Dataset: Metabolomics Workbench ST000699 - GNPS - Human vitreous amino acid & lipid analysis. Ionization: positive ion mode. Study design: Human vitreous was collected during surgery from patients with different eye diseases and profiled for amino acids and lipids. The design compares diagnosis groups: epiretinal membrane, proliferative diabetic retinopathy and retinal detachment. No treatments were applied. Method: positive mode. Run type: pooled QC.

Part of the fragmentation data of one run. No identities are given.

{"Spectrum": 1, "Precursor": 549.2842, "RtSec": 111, "mz_values": [59.0633,104.1110,125.0372,183.0441,184.0736,185.0767,355.2932,435.1835,437.1941,489.2106,489.2546,490.2397,490.2583,504.3443,531.3719,531.3834,547.5225,549.2887], "intensity_values": [15.9,2.2,0.8,0.8,9.8,2.3,0.9,3.2,2.6,1.5,0.6,1.8,1.3,1.5,1.1,1.2,0.9,100.0]}

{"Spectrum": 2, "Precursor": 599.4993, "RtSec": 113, "mz_values": [59.0625,319.1942,337.2060], "intensity_values": [2.6,100.0,18.7]}

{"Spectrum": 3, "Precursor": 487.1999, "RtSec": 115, "mz_values": [157.0789,219.0530,237.1381,319.1971,353.1305,369.3012,428.2912,487.2017], "intensity_values": [1.1,15.1,0.7,0.5,10.4,0.8,1.8,100.0]}

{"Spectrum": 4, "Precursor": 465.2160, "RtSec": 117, "mz_values": [119.0864,167.0613,195.1148,197.0758,220.1239,222.1386,223.1454,225.0714,235.1476,237.1649,259.0100,281.1063,299.1182,313.1363,331.1461,405.1988,448.3576,465.2189], "intensity_values": [13.6,6.1,3.8,15.4,28.6,4.9,5.3,7.8,100.0,27.9,8.4,10.5,11.2,16.3,57.1,4.8,7.0,18.2]}

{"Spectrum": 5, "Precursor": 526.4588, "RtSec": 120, "mz_values": [89.0608,133.0860,177.1120,221.1383,239.1494,283.1755,327.2021,509.4051,524.7447], "intensity_values": [15.6,31.2,15.7,4.5,4.0,5.0,100.0,23.1,2.0]}

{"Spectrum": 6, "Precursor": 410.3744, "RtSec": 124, "mz_values": [59.0636,85.1025,149.0222,151.0707,152.0780,177.0911,179.1071,216.1404,224.1942,266.1893,280.1939,333.2821,336.2582,369.2153,375.2581,393.2567,393.3272,410.3739], "intensity_values": [52.3,3.2,9.0,3.0,3.5,2.8,2.9,2.4,2.4,2.6,2.7,2.2,6.1,6.2,2.6,10.3,5.3,100.0]}

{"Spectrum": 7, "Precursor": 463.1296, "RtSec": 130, "mz_values": [149.0467,207.0316,223.0647,281.0507,297.0750,297.0981,299.0543,355.0680,371.0986,443.3327,445.1160], "intensity_values": [3.5,45.1,100.0,73.3,39.3,14.7,7.4,59.0,27.4,30.0,18.0]}

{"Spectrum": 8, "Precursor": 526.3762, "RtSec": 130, "mz_values": [124.9989,133.0851,184.0730,185.0754,186.0769,223.0520,279.1136,321.0279,327.2028,335.1830,397.0646,453.1204,508.3678,509.1833,509.4053,526.3754], "intensity_values": [1.9,2.2,41.1,19.4,12.8,5.6,1.9,2.1,8.0,2.3,3.3,13.1,4.7,73.9,5.6,100.0]}

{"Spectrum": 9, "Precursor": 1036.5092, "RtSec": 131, "mz_values": [119.0855,397.1991,411.1812,531.2745,548.3010,1036.5107], "intensity_values": [3.5,6.8,3.4,100.0,42.8,26.7]}

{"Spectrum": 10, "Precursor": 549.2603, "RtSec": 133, "mz_values": [119.0858,120.0891,133.0649,134.0684,263.1277,264.1304,307.1185,308.1209,397.2010,398.2039,411.1799,412.1837,531.2739,532.2774], "intensity_values": [40.0,14.6,8.4,3.0,9.9,8.0,2.9,2.8,4.5,11.1,2.5,5.7,5.1,100.0]}

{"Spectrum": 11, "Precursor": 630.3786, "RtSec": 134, "mz_values": [100.1132,119.0842,133.0650,133.0842,263.1178,263.1342,279.2296,349.2059,397.1940,411.1791,415.2652,416.2526,417.2560,531.2737,548.3594,571.3299,589.3966,630.3782], "intensity_values": [7.5,6.4,2.5,1.6,1.1,1.0,1.3,1.3,1.1,1.6,1.9,2.8,3.7,22.8,1.4,1.1,3.2,100.0]}

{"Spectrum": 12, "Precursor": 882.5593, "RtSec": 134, "mz_values": [133.0872,151.0961,195.1217,376.1311,377.3269,394.3526,397.2016,398.2072,531.2692,532.2761,533.2840,549.2951,550.3018,554.2547,626.3345,822.4926,822.5506,882.5475], "intensity_values": [2.5,3.0,46.5,3.4,65.8,100.0,3.8,5.0,15.9,22.6,20.6,6.2,5.0,6.2,5.0,5.8,10.2,8.0]}

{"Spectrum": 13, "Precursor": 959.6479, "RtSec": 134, "mz_values": [428.3737,429.3761,546.3541,547.3613,553.2686,569.2292,899.6212,899.6627], "intensity_values": [100.0,72.9,4.1,4.6,2.2,2.4,2.8,4.3]}

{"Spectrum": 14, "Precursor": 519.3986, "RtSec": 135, "mz_values": [146.9831,239.1612,263.2581,295.1968,313.2076,357.2854,377.2647,417.1903,459.2070,459.2675,460.2614,460.2914,465.3783,501.3823,501.4038,502.3952,517.7300,519.4010], "intensity_values": [2.2,4.5,1.6,2.5,2.5,3.2,7.0,1.6,12.7,1.9,8.5,3.9,1.7,1.4,3.0,3.9,1.5,100.0]}

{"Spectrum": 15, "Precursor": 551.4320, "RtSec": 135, "mz_values": [119.0853,120.0887,121.0931,133.0631,134.0686,184.0745,237.1633,265.1320,295.1933,297.1323,313.2053,399.2126,400.2060,414.1950,532.5961,533.2839,534.2840,551.4310], "intensity_values": [19.7,13.6,4.2,5.1,2.7,3.7,4.4,6.1,92.4,3.0,26.8,4.5,3.3,3.6,3.0,4.6,100.0,67.3]}

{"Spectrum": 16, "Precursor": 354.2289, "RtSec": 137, "mz_values": [103.0751,295.1956,295.2317,296.1899,313.2089,313.2346,337.3179,354.2316], "intensity_values": [2.6,100.0,3.3,6.6,27.4,2.3,2.4,21.0]}

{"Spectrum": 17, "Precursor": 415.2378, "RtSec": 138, "mz_values": [295.1949,296.1992,313.2046,314.2016,331.2096,355.2206,373.2278], "intensity_values": [100.0,2.9,34.9,2.1,2.8,19.1,8.7]}

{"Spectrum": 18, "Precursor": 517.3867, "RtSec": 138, "mz_values": [57.0745,127.1103,128.1149,155.1405,237.1419,237.1550,275.2198,303.2285,327.2531,328.2575,355.2831,356.2180,356.2876,457.1803,458.2612,458.2811,461.1863,517.3866], "intensity_values": [4.6,11.0,6.0,4.7,3.7,3.9,4.4,4.7,37.4,52.3,42.2,5.0,100.0,3.8,4.4,3.8,13.8,73.2]}

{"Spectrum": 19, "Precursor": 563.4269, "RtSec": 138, "mz_values": [104.1075,105.1062,283.1859,283.2018,301.2151,339.2529,459.2255,502.6547,503.2520,504.2586,507.3083,528.4155,561.5103,563.4236], "intensity_values": [14.7,3.3,4.9,2.5,2.6,12.7,3.2,3.3,19.4,64.3,14.1,2.5,2.6,100.0]}

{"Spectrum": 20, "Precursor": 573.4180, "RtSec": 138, "mz_values": [256.9635,317.1887,384.3098,384.3267,412.3526,453.1891,453.2292,471.1901,472.1848,513.2031,513.3323,514.2950,514.3233,554.3347,555.3410,555.4359,555.4556,573.4168], "intensity_values": [4.4,4.8,8.7,9.9,5.5,88.9,6.5,58.2,5.9,9.1,6.2,8.5,4.6,6.4,6.4,4.8,12.8,100.0]}

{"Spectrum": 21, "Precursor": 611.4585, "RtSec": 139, "mz_values": [184.0738,295.1940,313.2065,355.2198,506.3614,524.3699,551.4333,558.4637,576.4752,594.4844,611.4571], "intensity_values": [8.6,18.2,7.3,2.6,7.4,100.0,15.5,3.1,8.1,7.4,5.2]}

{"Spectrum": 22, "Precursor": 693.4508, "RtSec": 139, "mz_values": [184.0695,377.1935,377.2201,395.2011,487.2757,524.3671,546.3546,547.3572,554.8332,555.3290,572.4844,573.4171,591.4279,617.4737,633.4349,635.5345,651.4139,693.4549], "intensity_values": [0.8,8.1,1.1,1.3,1.7,8.7,5.2,2.6,1.8,2.5,1.8,30.0,7.4,1.4,32.1,1.4,1.0,100.0]}

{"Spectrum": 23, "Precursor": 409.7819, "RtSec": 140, "mz_values": [56.9656,112.9907,124.9936,149.0234,150.1679,184.0737,192.9591,208.0121,240.0886,296.0616,323.2251,409.7822], "intensity_values": [7.3,30.9,7.2,7.9,7.9,39.5,9.0,9.3,5.0,22.2,100.0,86.9]}

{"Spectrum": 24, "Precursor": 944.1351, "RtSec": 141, "mz_values": [104.1068,487.2818,546.3530,547.3605,562.3351,583.2156,699.2219,781.2163,786.4968,801.4153,816.0233,901.4583,944.1392], "intensity_values": [6.6,6.7,47.3,1.3,1.2,1.1,1.2,1.3,2.9,1.0,28.3,1.7,100.0]}

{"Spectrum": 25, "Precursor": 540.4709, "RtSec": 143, "mz_values": [89.0605,133.0852,177.1116,221.1386,239.1499,283.1757,327.2023,523.4249], "intensity_values": [14.6,28.4,13.8,4.1,2.9,5.1,100.0,16.7]}

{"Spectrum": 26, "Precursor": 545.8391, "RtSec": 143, "mz_values": [104.1070,155.1462,156.1452,327.2474,341.3064,355.2857,356.2867,383.3140,384.3212,487.2798,487.3010,543.6063,545.8423], "intensity_values": [8.4,6.6,5.0,10.2,6.2,48.4,100.0,22.3,82.4,73.1,14.1,4.5,20.3]}

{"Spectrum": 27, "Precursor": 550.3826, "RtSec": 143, "mz_values": [104.1100,119.0865,120.0892,125.0030,133.0626,135.0778,184.0734,235.1474,237.1625,279.1256,309.1266,413.1940,477.1856,477.2003,491.2900,532.3681,533.2829,550.3873], "intensity_values": [2.9,21.9,3.4,2.4,3.6,3.2,45.6,3.0,8.1,5.0,2.4,4.6,7.4,2.0,6.1,11.9,61.8,100.0]}

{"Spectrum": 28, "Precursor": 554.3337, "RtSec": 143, "mz_values": [104.1067,147.0204,223.0623,262.0828,341.2967,355.0660,360.6567,377.0908,433.1612,481.1346,496.3422,502.7728,503.2557,537.1569,537.1938,537.4333,546.3673,554.3340], "intensity_values": [23.5,6.7,13.2,12.5,8.2,20.1,8.4,74.4,31.7,9.7,14.2,9.9,22.3,7.7,52.1,17.9,10.3,100.0]}

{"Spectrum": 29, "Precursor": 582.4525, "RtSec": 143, "mz_values": [104.1073,184.0728,506.3590,524.3716], "intensity_values": [2.5,11.3,8.0,100.0]}

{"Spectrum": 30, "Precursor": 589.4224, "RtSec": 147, "mz_values": [59.0620,443.2003,485.2537,531.2693], "intensity_values": [100.0,4.4,7.0,6.1]}

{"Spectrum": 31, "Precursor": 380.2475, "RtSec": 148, "mz_values": [81.0205,124.9899,153.0191,156.9766,170.9943,185.0097,193.1422,199.0263,222.1450,321.2110,334.2734,335.1518,339.1820,339.2191,346.0114,357.2229,363.3232,380.2486], "intensity_values": [2.7,2.4,2.2,2.2,6.3,5.8,10.6,4.0,12.9,100.0,2.6,2.6,24.8,18.3,2.4,2.5,2.6,23.0]}

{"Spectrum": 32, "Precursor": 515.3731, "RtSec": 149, "mz_values": [181.1562,217.1822,247.1668,265.1775,273.1809,291.1953,293.2062,321.2079,326.2475,433.4206,434.4077,444.3990,455.1376,462.3948,480.4168,498.4169,498.4335,515.3697], "intensity_values": [1.0,1.2,13.2,21.4,12.0,7.9,2.3,1.3,1.0,1.0,1.7,1.8,2.4,1.0,0.9,1.3,3.1,100.0]}

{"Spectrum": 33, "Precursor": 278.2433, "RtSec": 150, "mz_values": [97.9926,98.9757,158.0122,176.0220,218.0379,218.0616,261.2432,278.2470], "intensity_values": [1.6,10.4,17.4,1.7,1.9,1.0,4.6,100.0]}

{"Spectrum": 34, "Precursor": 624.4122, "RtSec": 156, "mz_values": [59.0637,59.0722,337.1824,561.4850,564.3664,589.4529,607.4376,607.4672,624.4121], "intensity_values": [19.1,2.4,21.7,11.2,7.5,24.9,15.6,11.7,100.0]}

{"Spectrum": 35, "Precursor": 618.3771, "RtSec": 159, "mz_values": [88.1133,119.0846,219.1736,337.2364,337.2535,338.2393,339.2533,340.2533,397.1937,531.2756,559.1793,618.3821], "intensity_values": [40.0,4.4,1.6,1.9,2.3,8.3,2.6,7.9,2.1,8.1,7.5,100.0]}

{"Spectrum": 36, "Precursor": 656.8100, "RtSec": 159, "mz_values": [337.0250,394.0902,525.1817,526.1841,527.1868,581.2409,582.2445,583.2496,637.3043,638.3040,639.3107,640.3212,654.3300,656.8101], "intensity_values": [2.3,2.0,3.7,3.9,9.8,16.2,11.2,43.7,39.6,3.4,100.0,2.2,4.4,9.0]}

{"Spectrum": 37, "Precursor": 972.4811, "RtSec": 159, "mz_values": [581.2437,637.3046,654.3313,972.4819], "intensity_values": [15.0,100.0,32.2,18.7]}

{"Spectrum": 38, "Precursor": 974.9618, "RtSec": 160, "mz_values": [581.2405,637.3055,638.3083,639.3122,640.3154,654.3303,655.3369,656.3434,659.2863,966.4500,974.9600], "intensity_values": [12.7,100.0,13.2,8.7,4.4,19.0,2.8,2.1,69.3,3.5,59.5]}

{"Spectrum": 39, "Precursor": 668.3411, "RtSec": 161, "mz_values": [393.0807,525.1790,581.2404,608.3578,637.3044,651.2851,651.3671,659.2894,660.2796,661.2862,668.3447], "intensity_values": [3.9,9.5,49.0,5.6,85.2,4.9,1.9,7.7,5.9,4.3,100.0]}

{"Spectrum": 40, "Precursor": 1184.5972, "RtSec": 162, "mz_values": [119.0862,397.2012,411.1810,531.2736,548.2998,637.3044,654.3309,1184.5934], "intensity_values": [2.3,5.0,2.5,100.0,10.7,8.5,3.4,47.5]}

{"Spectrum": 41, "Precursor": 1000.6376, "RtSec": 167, "mz_values": [151.0946,347.3146,364.3412,364.3974,469.3314,470.2262,531.2745,533.2856,553.2499,589.3346,617.1692,637.2957,637.3207,878.3459,938.4777,1000.6258], "intensity_values": [28.9,60.1,100.0,4.0,4.5,3.0,8.0,4.8,6.0,3.4,2.9,5.2,5.2,2.0,2.1,8.7]}

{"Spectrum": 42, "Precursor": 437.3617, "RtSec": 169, "mz_values": [98.9777,119.0841,149.0199,181.0304,256.9636,274.9763,292.9875,303.1258,316.9897,336.2037,375.2477,377.0207,377.2020,402.3680,419.3471,420.2592,420.2825,437.3594], "intensity_values": [0.9,0.5,0.8,2.1,21.8,8.3,0.6,1.2,4.8,0.6,0.6,1.6,3.3,1.7,6.8,14.2,0.7,100.0]}

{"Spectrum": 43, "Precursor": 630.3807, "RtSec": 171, "mz_values": [83.0850,100.1126,119.0868,133.0652,235.1462,263.1283,263.1404,307.1162,397.2025,411.1764,531.2729,630.3774], "intensity_values": [1.6,16.8,10.8,2.4,2.5,3.7,1.7,1.8,6.1,3.1,58.7,100.0]}

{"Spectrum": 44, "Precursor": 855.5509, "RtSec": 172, "mz_values": [184.0747,325.2712,553.2556,555.2749,733.2996,735.3706,795.3279,819.5359,855.5524], "intensity_values": [4.5,99.0,100.0,2.0,2.3,3.1,3.2,2.5,28.2]}

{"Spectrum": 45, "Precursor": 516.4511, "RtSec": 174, "mz_values": [57.0726,127.1115,155.1429,327.2529,355.2848], "intensity_values": [2.4,6.9,3.6,59.7,100.0]}

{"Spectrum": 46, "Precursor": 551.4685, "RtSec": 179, "mz_values": [59.0628,119.0844,120.0895,134.0683,264.1405,265.1394,266.1430,309.1222,379.2683,399.2055,407.3061,491.2686,491.3458,510.1522,515.4409,533.4531,534.2845,551.4613], "intensity_values": [4.0,12.0,10.5,9.3,6.5,3.4,7.7,7.1,4.1,5.6,4.2,13.9,5.8,9.9,14.3,41.5,100.0,14.7]}

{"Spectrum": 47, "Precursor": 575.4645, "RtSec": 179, "mz_values": [215.1405,271.2042,279.1139,321.0286,335.1786,377.0900,433.1538,433.3246,451.1744,531.2730,539.4357,557.4553,575.4618], "intensity_values": [2.0,6.9,7.9,7.5,13.5,17.9,100.0,2.3,2.2,3.3,3.3,15.1,46.9]}

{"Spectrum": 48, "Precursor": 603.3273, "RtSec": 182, "mz_values": [59.0622,59.0732,73.0772,183.0421,229.0031,305.2698,323.2652,323.2829,327.2494,435.1682,521.3812,543.3623,545.2382,545.2728,561.3939,586.3319,603.3316], "intensity_values": [5.4,1.3,2.1,0.9,4.9,1.2,3.6,5.9,1.8,11.0,5.4,5.5,0.8,6.6,3.2,6.5,100.0]}

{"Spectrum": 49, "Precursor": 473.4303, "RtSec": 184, "mz_values": [59.0621,88.0827,88.1123,413.2686,473.4305], "intensity_values": [4.2,2.7,100.0,2.7,66.5]}

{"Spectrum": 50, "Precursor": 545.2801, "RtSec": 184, "mz_values": [165.0313,183.0427,229.0022,283.1454,354.1550,355.2818,355.3039,356.2898,378.9899,379.1030,379.1177,380.9542,383.3228,384.3237,384.3445,435.1688,545.2834], "intensity_values": [4.2,19.3,48.9,2.5,2.1,4.0,2.8,16.6,2.1,6.7,2.4,2.1,5.7,2.9,2.2,100.0,31.2]}

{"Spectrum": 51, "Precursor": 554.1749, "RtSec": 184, "mz_values": [73.0480,207.0325,223.0631,225.0453,266.9990,281.0496,285.0089,297.0821,299.0611,341.0151,355.0699,371.1003,420.1910,445.1160,519.1525,537.1445,537.1680,554.1775], "intensity_values": [2.6,8.4,27.4,4.0,15.0,20.9,4.7,6.7,4.4,3.1,71.4,100.0,3.0,2.7,4.1,6.1,3.9,16.0]}

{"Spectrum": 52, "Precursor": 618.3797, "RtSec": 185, "mz_values": [88.0790,88.1126,119.0869,338.2398,397.1959,531.2598,531.2785,616.4646,618.3751], "intensity_values": [5.0,71.3,2.9,3.1,4.2,1.5,7.4,2.1,100.0]}

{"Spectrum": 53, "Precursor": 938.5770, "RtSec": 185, "mz_values": [119.0824,221.1744,222.1901,250.1787,266.1767,334.3073,362.3009,391.2856,397.2156,406.2899,406.3044,408.3086,531.2740,548.2983,553.2536,553.2932,878.4225,938.5713], "intensity_values": [5.4,17.7,2.8,18.8,9.2,2.3,7.2,12.3,2.5,3.8,9.9,94.0,100.0,7.4,95.0,4.5,5.6,90.9]}

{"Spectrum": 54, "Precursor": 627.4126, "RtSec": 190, "mz_values": [59.0629,167.0704,168.0751,219.1734,433.3688,434.3702,507.2206,567.2210,567.3755,592.4776,609.4252,610.3973,610.4263,610.4715,627.4186], "intensity_values": [2.5,3.8,1.8,80.1,5.2,23.5,2.1,4.6,5.3,1.6,4.1,25.1,4.2,3.7,100.0]}

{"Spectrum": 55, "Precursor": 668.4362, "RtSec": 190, "mz_values": [309.2096,310.2115,323.2253,324.2284,327.2195,328.2201,341.2371,342.2393,383.2458,384.2470,384.2685,607.4989,607.5329,608.4995,626.5172,651.3528,666.3548,668.4395], "intensity_values": [30.4,29.5,77.7,66.0,13.8,13.2,34.7,13.5,11.4,8.3,4.8,5.4,8.7,100.0,10.6,8.0,6.5,25.2]}

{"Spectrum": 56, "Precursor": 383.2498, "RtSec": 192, "mz_values": [323.2253,341.2362,359.2456,383.2544], "intensity_values": [100.0,33.6,3.9,43.3]}

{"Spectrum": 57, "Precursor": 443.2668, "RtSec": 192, "mz_values": [98.9784,309.2099,323.2245,324.2267,327.2196,341.2351,345.2396,359.2486,383.2459,401.2523,401.2817,443.2662], "intensity_values": [2.2,32.0,100.0,3.8,13.4,43.2,2.0,4.3,29.2,5.8,2.2,37.0]}

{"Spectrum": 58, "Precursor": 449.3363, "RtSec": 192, "mz_values": [59.0627,104.9928,137.0193,213.0062,243.0276,307.2442,315.2119,329.2401,367.2802,389.2608,405.2695,407.2668,426.3020,449.3428], "intensity_values": [19.5,10.0,3.5,2.9,2.3,11.4,2.7,3.6,100.0,43.5,4.0,17.2,2.1,38.1]}

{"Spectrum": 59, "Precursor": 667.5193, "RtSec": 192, "mz_values": [309.2084,323.1619,323.2246,323.2786,327.2204,341.2371,345.2295,383.2480,401.2608,607.4912,625.5059,667.5157], "intensity_values": [13.9,0.9,40.3,0.9,5.5,15.2,1.5,6.8,1.5,37.4,4.8,100.0]}

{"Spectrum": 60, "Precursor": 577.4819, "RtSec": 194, "mz_values": [233.0666,251.1979,265.2119,279.2392,295.2148,367.2841,383.3104,391.3629,405.3691,405.3833,419.3564,433.3367,449.3559,513.4545,517.3122,541.4574,559.4705,577.4753], "intensity_values": [3.9,2.7,2.8,3.2,2.9,2.5,4.1,2.5,10.1,3.9,2.6,3.6,3.6,3.9,3.9,7.9,60.2,100.0]}

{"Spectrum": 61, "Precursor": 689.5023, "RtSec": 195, "mz_values": [345.2147,405.2279,423.2334,629.4766,630.4846,647.4882,648.4695,689.5039], "intensity_values": [5.3,14.5,4.8,100.0,3.7,19.2,6.3,37.8]}

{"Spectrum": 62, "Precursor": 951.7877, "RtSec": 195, "mz_values": [309.2098,323.2260,341.2336,383.2471,607.4954,625.4970,667.5166,685.5203,891.7659,909.7674,951.7888], "intensity_values": [2.1,5.9,2.3,2.4,16.0,2.3,100.0,4.1,10.7,2.3,25.7]}

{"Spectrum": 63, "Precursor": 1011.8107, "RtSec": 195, "mz_values": [443.2686,635.4917,667.5175,668.5233,685.5333,727.5419,951.7087,951.7795,1011.8039], "intensity_values": [2.2,2.3,100.0,2.1,3.4,10.7,2.6,12.3,90.6]}

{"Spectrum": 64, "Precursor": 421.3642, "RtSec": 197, "mz_values": [256.9642,257.0026,274.9718,275.0104,300.9989,314.0093,321.1368,323.2246,326.0438,338.2055,339.2054,341.2615,345.3042,356.2029,357.2079,380.2310,398.2345,421.3648], "intensity_values": [0.7,1.0,0.6,1.4,1.2,0.6,1.1,1.0,1.4,2.0,11.8,0.6,0.7,0.7,2.1,2.6,1.0,100.0]}

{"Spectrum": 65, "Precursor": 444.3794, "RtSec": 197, "mz_values": [59.0633,310.2099,323.2257,324.2280,341.2375,342.2398,384.2524,444.3799], "intensity_values": [81.5,1.9,5.7,18.9,2.4,6.7,5.8,100.0]}

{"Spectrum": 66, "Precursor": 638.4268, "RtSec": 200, "mz_values": [59.0632,165.0342,353.1871,354.1907,526.2202,582.2745,621.3076,638.4254], "intensity_values": [24.8,0.7,0.6,1.6,1.5,1.7,0.6,100.0]}

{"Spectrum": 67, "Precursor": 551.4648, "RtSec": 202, "mz_values": [59.0642,161.1295,421.2365,427.3459,431.2321,431.2452,431.2604,479.4310,487.4620,491.2509,491.4634,497.4371,509.3304,515.4437,533.4478,534.2899,549.6667,551.4727], "intensity_values": [13.6,8.1,13.1,8.8,22.1,52.3,13.2,9.3,9.4,37.7,14.1,44.3,19.2,57.9,29.5,100.0,15.0,69.1]}

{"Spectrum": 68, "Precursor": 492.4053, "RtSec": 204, "mz_values": [102.1286,175.1095,251.0463,307.1079,325.2202,329.2327,363.1713,397.0808,411.0890,419.2341,432.2330,432.2545,432.3072,434.3623,475.1839,475.2962,492.4042], "intensity_values": [100.0,2.4,16.2,26.2,4.5,4.3,56.2,8.3,2.5,33.2,2.2,9.2,4.4,2.2,4.0,70.1,42.7]}

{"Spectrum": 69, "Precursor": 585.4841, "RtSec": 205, "mz_values": [59.0626,215.1395,219.1680,392.3320,407.3849,413.2679,465.2422,479.2181,483.2521,522.4559,523.2820,549.3957,550.4515,550.4689,567.4167,568.2590,568.4607,585.4855], "intensity_values": [24.1,3.9,4.9,4.0,4.0,12.2,5.8,14.6,9.2,4.6,4.6,4.7,4.7,10.2,4.8,15.9,25.4,100.0]}

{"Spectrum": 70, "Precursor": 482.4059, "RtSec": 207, "mz_values": [89.0558,95.0867,133.0869,177.1069,283.1737,349.3032,400.2774,414.2704,419.3912,429.3648,429.3835,447.3860,465.3772,465.3888,465.3979,482.4107], "intensity_values": [5.9,0.6,5.8,1.8,31.7,3.7,1.3,4.1,12.3,4.1,4.1,5.6,5.0,4.3,5.7,100.0]}

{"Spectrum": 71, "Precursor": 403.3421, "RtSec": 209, "mz_values": [71.0506,101.0588,119.0678,259.1531,385.3276,385.3669,403.3396], "intensity_values": [6.1,2.9,5.9,4.6,100.0,2.8,31.1]}

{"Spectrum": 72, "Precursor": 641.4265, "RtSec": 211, "mz_values": [111.0916,219.1732,250.1794,251.1838,361.2480,624.4048,641.4338], "intensity_values": [5.4,100.0,2.7,3.6,4.3,19.8,59.0]}

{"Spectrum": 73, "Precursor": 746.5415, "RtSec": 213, "mz_values": [133.0650,177.0907,184.0707,356.2896,391.2913,413.2649,547.3080,728.4987,728.5256,728.5480,729.3250,746.5397], "intensity_values": [1.3,22.9,7.9,3.4,3.5,5.0,6.3,2.4,18.4,5.9,3.6,100.0]}

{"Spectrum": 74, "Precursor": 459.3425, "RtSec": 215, "mz_values": [59.0617,69.0452,88.1147,89.1141,256.9639,256.9802,338.9617,396.3803,398.9034,398.9894,399.3010,459.3450], "intensity_values": [1.3,10.1,7.5,1.3,2.0,1.2,1.5,2.0,1.5,2.5,1.5,100.0]}
